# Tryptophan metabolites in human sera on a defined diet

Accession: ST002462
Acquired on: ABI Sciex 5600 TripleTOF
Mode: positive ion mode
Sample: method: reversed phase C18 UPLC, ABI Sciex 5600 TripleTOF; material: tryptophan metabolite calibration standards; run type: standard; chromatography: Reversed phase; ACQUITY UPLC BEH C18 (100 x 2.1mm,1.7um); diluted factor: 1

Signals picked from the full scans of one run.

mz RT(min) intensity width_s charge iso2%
129.080 14.84 8.9e1 53 - -
259.141 14.84 8.7e1 18 - -
57.056 14.84 8.1e1 37 - -
113.045 14.84 7.6e1 57 - -
151.090 14.84 7.4e1 39 - -
184.908 14.84 7.2e1 32 - -
135.093 14.84 6.8e1 32 - -
131.130 14.84 5.9e1 37 - -
113.070 14.84 5.5e1 18 - -
267.151 14.87 1.8e2 14 - -
242.312 14.87 1.7e2 51 - -
283.208 14.87 1.6e2 21 - -
182.982 14.87 1.5e2 32 - -
193.182 14.87 1.5e2 99 - -
196.127 14.87 1.4e2 14 - -
138.992 14.87 1.4e2 37 - -
338.158 14.87 1.3e2 14 - -
223.156 14.87 1.3e2 28 - -
381.327 14.87 1.2e2 34 - -
487.426 14.87 1.2e2 16 - -
84.952 14.87 1.1e2 44 - -
313.315 14.87 9.7e1 28 - -
255.153 14.87 9.7e1 21 - -
240.225 14.87 9.7e1 44 - -
307.190 14.87 9.3e1 34 - -
178.143 14.87 9.3e1 39 - -
111.128 14.87 7.4e1 14 - -
297.279 14.91 2.0e2 28 - -
323.188 14.91 1.5e2 21 - -
291.192 14.91 1.5e2 37 - -
123.093 14.91 1.1e2 28 - -
258.129 14.91 1.0e2 32 - -
285.164 14.91 9.6e1 16 - -
197.176 14.91 6.3e1 18 - -
253.173 14.95 1.6e2 28 - -
193.106 14.95 1.2e2 55 - -
386.363 14.95 1.2e2 28 - -
141.106 14.95 8.3e1 62 - -
359.343 14.99 1.6e2 55 - -
54.037 14.99 1.4e2 9 - -
169.105 14.99 1.4e2 51 - -
405.327 14.99 1.1e2 30 - -
461.388 14.99 9.9e1 41 - -
237.200 14.99 9.0e1 11 - -
121.039 14.99 8.4e1 37 - -
161.029 14.99 7.7e1 34 - -
239.187 14.99 5.8e1 12 - -
275.192 15.03 2.1e2 23 - -
251.197 15.03 1.2e2 16 - -
92.044 15.03 1.2e2 55 - -
253.138 15.10 1.8e2 16 - -
129.065 15.10 1.7e2 51 - -
125.975 15.10 1.7e2 41 - -
319.266 15.10 1.6e2 25 - -
311.292 15.10 1.6e2 18 - -
102.100 15.10 1.5e2 108 - -
350.300 15.10 1.4e2 46 - -
137.077 15.10 1.4e2 21 - -
156.137 15.10 1.4e2 92 - -
110.072 15.10 1.4e2 18 - -
245.108 15.10 1.3e2 28 - -
239.151 15.10 1.2e2 21 - -
119.098 15.10 1.2e2 21 - -
167.125 15.10 1.1e2 37 - -
117.947 15.10 1.1e2 25 - -
135.131 15.10 1.1e2 30 - -
283.150 15.10 1.0e2 57 - -
225.138 15.10 9.3e1 21 - -
186.137 15.10 7.8e1 23 - -
56.015 15.10 6.9e1 21 - -
113.071 15.10 6.1e1 28 - -
208.199 15.10 6.1e1 16 - -
123.065 15.14 8.3e1 21 - -
229.131 15.14 6.9e1 18 - -
113.142 15.18 2.2e2 14 - -
443.391 15.18 2.2e2 21 - -
251.157 15.18 2.2e2 34 - -
251.213 15.18 2.0e2 39 - -
355.114 15.18 1.9e2 11 - -
351.295 15.18 1.9e2 11 - -
226.980 15.18 1.9e2 16 - -
215.113 15.18 1.6e2 11 - -
275.197 15.18 1.6e2 44 - -
271.148 15.18 1.6e2 21 - -
365.181 15.18 1.4e2 11 - -
123.062 15.18 1.4e2 32 - -
255.263 15.18 1.4e2 16 - -
171.097 15.18 1.4e2 23 - -
237.176 15.18 1.2e2 14 - -
221.214 15.18 1.1e2 37 - -
356.345 15.18 1.1e2 16 - -
127.974 15.18 9.4e1 16 - -
332.157 15.18 8.9e1 34 - -
203.075 15.18 8.9e1 16 - -
223.089 15.18 8.7e1 25 - -
161.120 15.18 8.1e1 14 - -
90.984 15.18 8.1e1 74 - -
121.076 15.18 7.9e1 18 - -
137.129 15.18 7.5e1 25 - -
130.100 15.18 7.3e1 23 - -
338.386 15.22 2.2e2 51 - -
237.139 15.22 2.2e2 18 - -
371.212 15.22 2.0e2 14 - -
300.181 15.22 2.0e2 39 - -
226.207 15.22 1.8e2 37 - -
187.080 15.22 1.8e2 16 - -
139.125 15.22 1.7e2 78 - -
209.104 15.22 1.6e2 11 - -
242.147 15.22 1.6e2 14 - -
267.153 15.22 1.5e2 14 - -
384.376 15.22 1.5e2 21 - -
178.179 15.22 1.3e2 87 - -
369.236 15.22 1.3e2 16 - -
197.106 15.22 1.3e2 14 - -
221.142 15.22 1.2e2 62 - -
197.141 15.22 1.2e2 32 - -
268.134 15.22 1.1e2 21 - -
158.171 15.22 1.1e2 76 - -
168.092 15.22 1.1e2 16 - -
351.224 15.22 1.1e2 41 - -
174.099 15.22 1.1e2 48 - -
207.122 15.22 1.1e2 11 - -
207.158 15.22 1.1e2 21 - -
249.212 15.22 1.0e2 16 - -
429.372 15.22 9.5e1 16 - -
143.098 15.22 8.8e1 18 - -
157.139 15.22 8.5e1 23 - -
291.267 15.22 8.4e1 11 - -
337.149 15.22 7.1e1 9 - -
137.146 15.22 6.2e1 30 - -
86.067 15.22 5.3e1 25 - -
121.978 15.22 5.2e1 16 - -
327.119 15.26 1.5e2 51 - -
151.145 15.26 1.3e2 39 - -
211.157 15.26 1.1e2 23 - -
145.137 15.26 7.6e1 21 - -
355.154 15.30 1.0e2 48 - -
223.196 15.30 6.9e1 16 - -
420.375 15.37 1.0e2 46 - -
148.101 15.41 9.5e1 23 - -
371.367 15.45 1.9e2 16 - -
373.325 15.45 1.7e2 30 - -
271.151 15.45 1.7e2 32 - -
301.113 15.45 1.3e2 14 - -
277.174 15.45 1.2e2 14 - -
183.122 15.45 1.0e2 41 - -
353.238 15.45 9.1e1 16 - -
223.156 15.45 8.9e1 18 - -
445.178 15.45 8.5e1 25 - -
322.286 15.45 8.0e1 23 - -
341.137 15.49 2.2e2 21 - -
312.366 15.49 1.7e2 11 - -
365.185 15.49 1.7e2 30 - -
268.138 15.49 1.4e2 9 - -
253.171 15.49 1.3e2 25 - -
363.295 15.49 1.3e2 18 - -
139.091 15.49 1.3e2 21 - -
204.162 15.49 1.2e2 39 - -
112.966 15.49 1.1e2 74 - -
211.118 15.49 1.1e2 9 - -
332.158 15.49 1.0e2 18 - -
251.122 15.49 9.8e1 32 - -
274.204 15.49 7.9e1 18 - -
249.178 15.49 7.2e1 25 - -
207.197 15.49 7.2e1 28 - -
197.101 15.49 7.2e1 30 - -
363.123 15.49 6.9e1 28 - -
102.963 15.49 6.3e1 28 - -
273.200 15.53 1.8e2 30 - -
371.276 15.53 1.7e2 14 - -
269.168 15.53 1.6e2 11 - -
234.122 15.53 1.6e2 23 - -
341.199 15.53 1.3e2 30 - -
215.113 15.53 1.1e2 23 - -
211.137 15.53 1.1e2 14 - -
141.009 15.53 1.0e2 18 - -
355.119 15.53 9.8e1 32 - -
421.284 15.53 9.5e1 21 - -
251.193 15.53 8.6e1 14 - -
52.009 15.53 6.8e1 39 - -
193.144 15.56 1.9e2 30 - -
253.211 15.56 1.9e2 25 - -
383.345 15.56 1.7e2 14 - -
461.392 15.56 1.7e2 21 - -
455.377 15.56 1.4e2 18 - -
235.161 15.56 1.3e2 25 - -
223.194 15.56 1.2e2 14 - -
125.976 15.56 1.2e2 28 - -
240.121 15.56 1.1e2 9 - -
443.363 15.56 1.1e2 23 - -
163.092 15.56 1.1e2 23 - -
181.142 15.56 1.1e2 34 - -
116.155 15.56 1.0e2 23 - -
227.226 15.56 9.8e1 23 - -
266.184 15.56 9.2e1 9 - -
223.135 15.56 8.4e1 14 - -
235.121 15.56 8.0e1 30 - -
210.109 15.56 7.9e1 23 - -
403.140 15.56 7.9e1 11 - -
139.053 15.56 7.7e1 39 - -
107.095 15.56 5.6e1 46 - -
424.420 15.60 1.7e2 14 - -
363.358 15.60 1.7e2 16 - -
239.177 15.60 1.5e2 14 - -
235.232 15.60 9.1e1 53 - -
283.208 15.64 2.0e2 28 - -
393.259 15.64 1.8e2 23 - -
277.248 15.64 9.4e1 21 - -
171.164 15.64 9.2e1 21 - -
383.219 15.64 8.6e1 23 - -
268.136 15.64 8.5e1 18 - -
245.129 15.64 7.8e1 21 - -
496.486 15.64 7.2e1 9 - -
293.245 15.64 7.2e1 30 - -
137.073 15.64 7.1e1 34 - -
110.019 15.64 5.6e1 28 - -
211.193 15.68 1.3e2 14 - -
372.150 15.68 1.1e2 51 - -
174.099 15.68 7.7e1 32 - -
161.029 15.68 6.7e1 25 - -
80.947 15.68 5.7e1 23 - -
367.345 15.76 2.1e2 14 - -
281.283 15.76 2.1e2 16 - -
383.342 15.76 2.0e2 14 - -
187.081 15.76 1.7e2 32 - -
125.104 15.76 1.5e2 34 - -
311.293 15.76 1.4e2 23 - -
51.013 15.76 1.4e2 21 - -
61.012 15.76 1.1e2 16 - -
280.195 15.76 1.1e2 21 - -
123.067 15.76 1.1e2 14 - -
109.091 15.76 1.1e2 44 - -
351.146 15.76 1.0e2 28 - -
327.184 15.76 1.0e2 21 - -
255.150 15.76 1.0e2 69 - -
309.169 15.76 9.6e1 37 - -
489.421 15.76 9.6e1 23 - -
293.210 15.76 9.6e1 16 - -
323.187 15.76 9.6e1 18 - -
384.349 15.76 8.7e1 23 - -
81.056 15.76 8.6e1 14 - -
265.135 15.76 8.3e1 18 - -
351.345 15.76 7.6e1 14 - -
111.053 15.76 7.6e1 14 - -
145.135 15.76 7.5e1 16 - -
59.053 15.76 7.3e1 18 - -
130.172 15.76 6.4e1 18 - -
140.105 15.76 6.2e1 18 - -
121.040 15.76 5.5e1 18 - -
251.159 15.83 8.8e1 16 - -
64.011 15.83 2.3e1 21 - -
301.184 15.87 1.5e2 18 - -
135.093 15.87 8.3e1 21 - -
359.362 15.87 6.4e1 9 - -
70.070 15.87 3.5e1 16 - -
130.099 15.91 5.7e1 16 - -
261.159 15.99 1.6e2 16 - -
229.227 15.99 8.6e1 14 - -
195.141 15.99 8.0e1 16 - -
123.127 15.99 5.7e1 18 - -
183.095 15.99 5.5e1 7 - -
110.071 15.99 4.7e1 9 - -
127.051 15.99 3.3e1 14 - -
154.983 16.02 4.6e1 14 - -
128.972 16.06 8.8e1 14 - -
381.339 16.06 6.3e1 21 - -
183.121 16.10 8.3e1 37 - -
138.141 16.10 8.3e1 55 - -
311.214 16.10 7.7e1 14 - -
192.161 16.10 7.6e1 23 - -
178.141 16.10 7.3e1 18 - -
261.138 16.10 7.3e1 21 - -
161.028 16.10 6.3e1 14 - -
275.195 16.14 2.2e2 16 - -
371.363 16.14 2.0e2 18 - -
267.300 16.14 1.6e2 11 - -
437.402 16.14 1.4e2 16 - -
321.280 16.14 1.4e2 32 - -
373.323 16.14 1.3e2 21 - -
138.988 16.14 1.3e2 7 - -
156.136 16.14 1.1e2 39 - -
420.376 16.14 1.1e2 11 - -
191.126 16.14 1.0e2 18 - -
350.302 16.14 8.7e1 21 - -
128.093 16.14 7.6e1 28 - -
140.107 16.14 7.3e1 21 - -
204.162 16.14 7.3e1 23 - -
158.133 16.14 6.6e1 18 - -
177.110 16.14 5.4e1 21 - -
170.113 16.14 4.6e1 18 - -
81.053 16.18 5.6e1 18 - -
442.359 16.22 2.2e2 57 - -
141.082 16.22 9.1e1 14 - -
281.174 16.22 9.0e1 21 - -
373.150 16.22 7.9e1 18 - -
137.079 16.22 7.3e1 14 - -
151.145 16.22 6.9e1 18 - -
152.131 16.22 5.6e1 30 - -
148.099 16.22 4.8e1 23 - -
279.129 16.29 1.5e2 18 - -
242.147 16.29 1.4e2 37 - -
215.114 16.29 1.0e2 62 - -
235.124 16.29 8.1e1 32 - -
147.105 16.29 7.3e1 28 - -
93.077 16.29 4.5e1 32 - -
74.102 16.33 3.3e1 46 - -
178.143 16.37 2.1e2 18 - -
313.313 16.37 1.7e2 39 - -
179.126 16.37 1.5e2 44 - -
223.135 16.37 1.4e2 16 - -
130.978 16.37 1.3e2 32 - -
237.208 16.37 1.3e2 21 - -
235.234 16.37 1.2e2 9 - -
133.943 16.37 1.2e2 25 - -
145.969 16.37 1.1e2 44 - -
245.108 16.37 8.9e1 30 - -
183.098 16.37 8.7e1 18 - -
127.973 16.37 5.0e1 11 - -
110.018 16.37 4.8e1 21 - -
385.357 16.41 2.1e2 23 - -
367.343 16.41 1.6e2 23 - -
149.075 16.41 1.0e2 37 - -
277.212 16.41 9.9e1 37 - -
139.089 16.41 8.6e1 28 - -
166.009 16.41 7.7e1 37 - -
135.057 16.41 7.7e1 34 - -
341.137 16.48 1.8e2 28 - -
218.134 16.48 1.6e2 18 - -
209.107 16.48 1.3e2 18 - -
138.992 16.48 1.3e2 57 - -
267.151 16.48 1.2e2 18 - -
339.187 16.48 1.1e2 16 - -
121.113 16.48 1.0e2 25 - -
327.118 16.48 9.5e1 21 - -
61.011 16.48 9.2e1 16 - -
141.997 16.48 8.5e1 23 - -
455.371 16.48 8.5e1 18 - -
181.143 16.48 8.4e1 14 - -
314.189 16.48 8.1e1 41 - -
285.317 16.48 7.2e1 18 - -
66.038 16.48 6.6e1 16 - -
279.125 16.52 2.0e2 16 - -
201.104 16.52 2.0e2 16 - -
306.196 16.52 1.7e2 21 - -
241.135 16.52 1.7e2 21 - -
268.136 16.52 1.6e2 48 - -
237.138 16.52 1.5e2 39 - -
103.965 16.52 1.4e2 9 - -
221.141 16.52 1.4e2 21 - -
181.105 16.52 1.4e2 25 - -
283.151 16.52 1.3e2 21 - -
459.343 16.52 1.3e2 16 - -
341.196 16.52 1.2e2 21 - -
369.240 16.52 1.1e2 16 - -
161.030 16.52 8.8e1 37 - -
207.124 16.52 8.2e1 37 - -
102.963 16.52 7.3e1 18 - -
179.090 16.52 7.1e1 21 - -
216.948 16.52 6.5e1 23 - -
100.085 16.52 5.5e1 32 - -
235.160 16.60 1.2e2 25 - -
105.963 16.60 6.3e1 34 - -
101.068 16.60 5.6e1 21 - -
220.137 16.64 1.7e2 48 - -
301.179 16.64 1.6e2 41 - -
357.320 16.64 1.4e2 25 - -
194.142 16.64 1.3e2 46 - -
253.207 16.64 1.1e2 18 - -
255.729 16.64 9.9e1 48 - -
199.193 16.64 9.1e1 16 - -
109.094 16.64 9.0e1 44 - -
174.100 16.64 8.3e1 25 - -
171.168 16.64 8.1e1 18 - -
137.110 16.64 6.3e1 14 - -
229.227 16.64 5.5e1 18 - -
295.189 16.68 1.7e2 34 - -
257.168 16.68 1.2e2 41 - -
257.278 16.68 1.1e2 41 - -
307.191 16.68 1.0e2 23 - -
235.125 16.68 9.5e1 30 - -
300.183 16.71 2.0e2 16 - -
465.436 16.71 1.8e2 44 - -
323.189 16.71 1.5e2 48 - -
267.156 16.71 1.5e2 16 - -
311.183 16.71 1.4e2 12 - -
277.173 16.71 9.2e1 18 - -
237.135 16.71 8.7e1 16 - -
288.957 16.71 7.9e1 32 - -
490.429 16.71 7.9e1 16 - -
237.249 16.71 7.8e1 28 - -
197.175 16.71 6.3e1 37 - -
127.124 16.71 5.4e1 28 - -
365.184 16.75 2.0e2 30 - -
386.363 16.75 2.0e2 25 - -
271.148 16.75 1.7e2 25 - -
461.389 16.75 1.5e2 46 - -
437.259 16.75 1.5e2 14 - -
385.231 16.75 1.4e2 23 - -
253.173 16.75 1.4e2 39 - -
274.209 16.75 1.3e2 12 - -
